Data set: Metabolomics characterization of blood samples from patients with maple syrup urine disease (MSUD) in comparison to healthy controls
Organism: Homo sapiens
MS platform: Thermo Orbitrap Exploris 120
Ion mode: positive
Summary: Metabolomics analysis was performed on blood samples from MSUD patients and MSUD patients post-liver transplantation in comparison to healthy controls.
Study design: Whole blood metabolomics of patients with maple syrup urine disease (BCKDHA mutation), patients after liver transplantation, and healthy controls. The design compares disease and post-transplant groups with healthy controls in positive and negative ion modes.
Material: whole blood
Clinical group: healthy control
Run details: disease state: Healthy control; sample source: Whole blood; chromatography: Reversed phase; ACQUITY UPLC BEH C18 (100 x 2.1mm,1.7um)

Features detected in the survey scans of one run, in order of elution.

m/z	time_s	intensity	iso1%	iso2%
316.1749	95	2.1e5	-	-
566.2017	95	1.9e5	-	-
215.0485	95	1.4e6	-	-
315.0798	95	1.3e6	-	-
461.0125	95	1.3e6	36	-
461.2632	95	9.9e5	-	-
192.0655	95	9.5e5	-	-
219.1339	95	8.8e5	-	-
246.1448	95	8.4e5	-	-
630.7834	95	8.2e5	-	-
508.1961	95	5.9e5	-	-
830.4210	95	4.6e5	-	-
489.0564	95	4.5e5	-	-
358.1262	95	4.2e5	-	-
237.1234	95	4.2e5	-	-
239.1390	95	4.1e5	-	-
568.3116	95	3.9e5	-	-
522.2904	95	3.8e5	-	-
663.6841	95	3.8e5	-	-
302.1962	95	3.8e5	-	-
240.1805	95	3.5e5	-	-
614.3480	95	3.4e5	146	-
601.3196	95	3.3e5	-	-
436.1743	95	3.2e5	-	-
255.1340	95	3.2e5	-	-
447.1542	95	3.2e5	-	-
283.6684	95	3.1e5	-	-
186.0761	95	2.3e5	-	-
214.1438	95	1.9e5	-	-
233.1496	96	1.5e6	-	-
394.1641	96	1.4e6	-	-
100.0114	96	9.0e5	-	-
264.0938	96	7.6e5	-	-
298.0968	96	7.5e5	-	-
608.9172	96	7.4e5	-	-
425.1666	96	6.2e5	-	-
388.6147	96	6.0e5	-	-
674.2993	96	5.7e5	70	-
464.7669	96	5.6e5	-	-
429.2345	96	5.5e5	-	-
